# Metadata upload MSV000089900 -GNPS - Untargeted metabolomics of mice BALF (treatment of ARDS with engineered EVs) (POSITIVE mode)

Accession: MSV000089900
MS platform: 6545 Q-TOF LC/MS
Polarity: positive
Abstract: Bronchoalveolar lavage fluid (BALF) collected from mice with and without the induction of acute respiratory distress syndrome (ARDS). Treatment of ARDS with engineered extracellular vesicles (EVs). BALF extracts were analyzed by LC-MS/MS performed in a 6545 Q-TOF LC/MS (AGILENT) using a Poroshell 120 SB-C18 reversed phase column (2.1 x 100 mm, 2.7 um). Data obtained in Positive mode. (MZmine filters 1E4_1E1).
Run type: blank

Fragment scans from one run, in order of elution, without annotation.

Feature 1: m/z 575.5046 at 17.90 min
"575.5049","100"
"552.3247","3"
"552.2259","2"
"529.2518","1"
"511.5340","1"
"511.1417","1"
"483.7743","1"
"313.2726","1"
"234.0534","1"
"174.7862","1"

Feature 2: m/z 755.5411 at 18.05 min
"755.5392","100"
"745.3753","3"
"744.7478","1"
"744.6096","8"
"741.5030","2"
"738.9426","2"
"737.3138","4"
"737.1140","2"
"723.1191","2"
"676.4059","2"
"609.1162","4"
"550.4891","2"
"472.2823","2"
"133.8889","1"

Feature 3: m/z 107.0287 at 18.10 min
"107.0278","100"
"89.0169","2"
"85.0073","1"
"84.9580","12"
"82.9596","1"
"77.0187","20"
"74.9313","13"
"67.0520","3"
"60.9838","3"
"59.0082","4"

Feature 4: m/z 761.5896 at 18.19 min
"761.5867","11"
"619.8001","6"
"595.7330","4"
"484.1597","7"
"185.0763","19"
"184.0737","100"
"135.1190","5"
"90.9753","6"
"86.0938","3"
"60.0784","4"

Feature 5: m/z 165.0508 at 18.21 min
"147.0372","9"
"144.9379","9"
"132.9547","8"
"132.9030","30"
"117.0298","38"
"103.0151","51"
"100.9326","77"
"88.9689","100"
"88.9126","10"
"86.9530","40"
"84.9593","13"
"68.9826","8"
"56.9420","37"
"55.9327","11"

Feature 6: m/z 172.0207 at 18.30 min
"163.0362","10"
"162.9898","82"
"162.9667","29"
"156.0226","7"
"156.0096","9"
"155.9630","100"
"154.9763","30"
"154.0376","58"
"143.9626","40"
"140.9409","88"
"140.9235","34"
"130.9457","9"
"130.9243","46"
"62.9805","54"

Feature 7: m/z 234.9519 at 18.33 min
"234.9534","100"
"233.0020","5"
"216.9462","21"
"215.0000","8"
"203.7721","3"
"202.9997","17"
"202.9646","9"
"202.9347","34"
"145.0188","11"
"112.1205","3"
"84.9878","2"
"84.9607","21"
"53.9974","10"

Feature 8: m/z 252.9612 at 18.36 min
"252.9615","100"
"243.9375","3"
"236.8755","4"
"235.1040","2"
"235.0062","2"
"234.9809","7"
"234.9523","17"
"225.9870","6"
"221.0103","10"
"220.9681","7"
"220.9383","10"
"216.9341","4"
"206.9816","11"
"162.9391","6"

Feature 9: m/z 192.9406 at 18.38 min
"192.9414","10"
"186.8849","10"
"167.8977","10"
"161.0160","17"
"148.0753","10"
"145.0355","14"
"135.0434","11"
"132.9886","16"
"131.0086","45"
"116.9889","15"
"104.9947","13"
"84.9599","100"
"56.9642","12"
"52.9477","15"

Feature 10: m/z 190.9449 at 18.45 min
"172.9741","9"
"172.9357","55"
"161.0414","13"
"154.9746","15"
"131.0188","9"
"128.9648","12"
"128.9431","19"
"126.9682","11"
"124.9637","11"
"115.0233","9"
"88.9781","12"
"84.9605","100"
"69.0007","13"
"58.9605","16"

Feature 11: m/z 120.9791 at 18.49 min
"113.0553","7"
"102.9965","9"
"93.0121","10"
"90.9668","6"
"89.0179","41"
"88.9785","9"
"88.9531","100"
"82.9640","10"
"75.0018","22"
"72.9862","27"
"62.9835","12"
"60.9869","5"
"59.0072","18"
"56.9417","10"

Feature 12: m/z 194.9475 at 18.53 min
"178.9563","41"
"178.9262","30"
"177.0313","100"
"176.9499","31"
"176.9159","12"
"166.9014","10"
"163.0134","39"
"162.9889","95"
"162.9347","32"
"155.9445","15"
"148.9594","24"
"130.9640","14"
"85.9616","15"
"84.9597","89"

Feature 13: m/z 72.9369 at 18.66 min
"72.9363","100"
"56.9638","78"
"55.9345","20"
"55.0536","46"

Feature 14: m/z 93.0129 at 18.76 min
"93.0134","100"
"91.0171","1"
"90.9972","8"
"84.9600","11"
"75.0013","14"
"60.9865","1"

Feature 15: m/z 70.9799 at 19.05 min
"71.2407","1"
"71.0883","1"
"71.0491","100"
"70.9799","28"

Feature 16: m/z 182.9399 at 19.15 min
"182.9401","100"
"165.0092","12"
"164.9684","52"
"164.9469","18"
"164.9297","9"
"162.9854","4"
"155.9370","9"
"152.9261","12"
"151.0366","16"
"151.0010","14"
"146.9470","10"
"136.9317","52"
"132.9060","7"
"118.9044","4"

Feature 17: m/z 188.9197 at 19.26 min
"188.9189","100"
"179.9587","12"
"172.9393","5"
"170.9848","45"
"170.9284","10"
"156.9675","5"
"152.9774","19"
"144.9283","14"
"142.9652","8"
"138.9255","2"
"85.0233","5"

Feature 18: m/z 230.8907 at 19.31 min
"230.8888","100"
"212.9966","5"
"212.9465","9"
"212.9085","25"
"200.1222","4"
"200.0603","4"
"198.9870","21"
"198.9424","66"
"198.9151","10"
"194.9157","9"
"84.9615","15"

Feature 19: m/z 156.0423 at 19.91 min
"138.9494","100"
"129.9306","86"
"120.9599","31"
"120.9489","84"
"112.0514","69"
"107.9561","56"
"95.0068","28"
"92.1124","26"
"89.9689","58"
"79.0935","38"
"78.9843","23"
"70.0616","49"

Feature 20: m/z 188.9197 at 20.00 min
"188.9183","47"
"171.9776","4"
"170.9894","100"
"160.9134","3"
"156.9595","6"
"156.8905","6"
"152.9810","9"
"144.9283","4"
"140.9667","6"
"138.9627","3"
"122.9682","5"
"84.9608","14"

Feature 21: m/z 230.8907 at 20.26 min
"230.8900","100"
"213.0009","9"
"212.9712","7"
"212.9458","9"
"198.9861","14"
"198.9404","64"
"198.9117","9"
"197.9203","10"
"195.9118","4"
"194.9086","5"
"173.9320","9"
"166.9559","7"
"156.8892","6"
"84.9569","15"

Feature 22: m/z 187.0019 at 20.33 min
"187.0032","100"
"183.1164","2"
"169.1630","2"
"168.9589","22"
"168.9355","27"
"159.9318","3"
"158.9532","3"
"154.9780","16"
"154.9393","2"
"150.9971","5"
"150.9127","9"
"136.9295","3"
"134.0256","5"
"110.8676","2"

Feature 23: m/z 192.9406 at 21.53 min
"192.9410","100"
"183.9157","2"
"174.9847","13"
"174.9682","21"
"164.9440","3"
"147.9265","1"
"146.9769","27"
"146.9379","15"
"128.9812","5"
"118.9426","3"
"84.9604","7"

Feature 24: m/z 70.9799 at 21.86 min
"70.9812","100"
"56.9653","6"

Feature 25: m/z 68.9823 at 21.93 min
"69.0706","3"
"69.0305","100"

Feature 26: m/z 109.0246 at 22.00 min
"109.0247","100"
"107.0093","10"
"106.1217","5"
"99.9549","12"
"90.9925","3"
"90.9775","6"
"90.9530","7"
"86.9933","5"
"84.9612","7"
"80.9915","35"
"79.0134","34"
"76.9968","2"
"76.9272","11"
"62.9840","9"

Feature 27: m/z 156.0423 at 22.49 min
"156.0407","16"
"138.0074","40"
"137.9624","54"
"137.9024","55"
"136.9177","18"
"133.9592","30"
"120.9519","17"
"119.9519","69"
"112.0514","58"
"105.9933","24"
"98.0589","30"
"95.0088","39"
"89.9710","100"
"78.9842","88"

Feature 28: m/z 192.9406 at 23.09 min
"174.9665","15"
"173.8677","10"
"160.9444","14"
"156.9574","31"
"146.8977","10"
"142.9494","10"
"138.9212","11"
"136.9321","8"
"128.9648","11"
"126.9639","15"
"116.9615","16"
"111.0065","11"
"104.9945","11"
"84.9597","100"

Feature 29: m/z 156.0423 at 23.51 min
"138.9605","49"
"128.9575","44"
"125.9636","15"
"123.1054","50"
"119.9541","58"
"112.0531","47"
"110.0097","27"
"107.9499","16"
"100.9304","23"
"96.0626","12"
"96.0121","47"
"84.9602","44"
"83.9788","21"
"78.9839","100"

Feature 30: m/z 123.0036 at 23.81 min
"123.0036","100"
"104.9615","5"
"95.0081","21"
"94.9546","5"
"86.9942","9"
"78.9498","7"

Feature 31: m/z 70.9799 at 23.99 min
"71.0489","100"
"70.9934","7"
"70.9805","25"

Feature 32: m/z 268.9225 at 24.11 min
"250.9111","100"
"236.9974","8"
"234.9489","17"
"232.9547","19"
"232.9049","45"
"222.9133","46"
"220.8846","41"
"218.9360","25"
"214.9415","32"
"204.9649","14"
"204.9507","24"
"176.9057","13"
"158.9505","13"
"84.9623","21"

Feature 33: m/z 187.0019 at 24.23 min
"187.0008","100"
"169.9241","27"
"169.9044","33"
"168.9924","71"
"168.9475","21"
"168.9183","47"
"167.0052","17"
"162.9249","4"
"158.9540","9"
"150.9891","20"
"137.1129","6"
"136.9292","5"

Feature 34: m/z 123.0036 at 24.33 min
"123.0037","100"
"104.9695","3"
"95.0082","32"
"92.9882","1"
"62.9838","2"
"56.9638","3"

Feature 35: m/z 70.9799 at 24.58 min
"70.9803","100"
"56.9917","8"
"55.0017","9"

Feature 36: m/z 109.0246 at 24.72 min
"109.0244","100"
"92.9824","14"
"90.9813","6"
"81.0361","5"
"80.9941","46"
"79.0120","18"
"77.9744","7"

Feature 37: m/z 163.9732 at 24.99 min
"163.9765","100"
"154.9544","5"
"145.9799","11"
"145.9551","12"
"133.9659","15"
"131.9514","64"
"131.9232","6"
"118.9412","5"
"115.9692","52"
"115.9526","9"
"105.9724","7"
"99.9607","5"
"85.9616","5"
"84.9598","5"
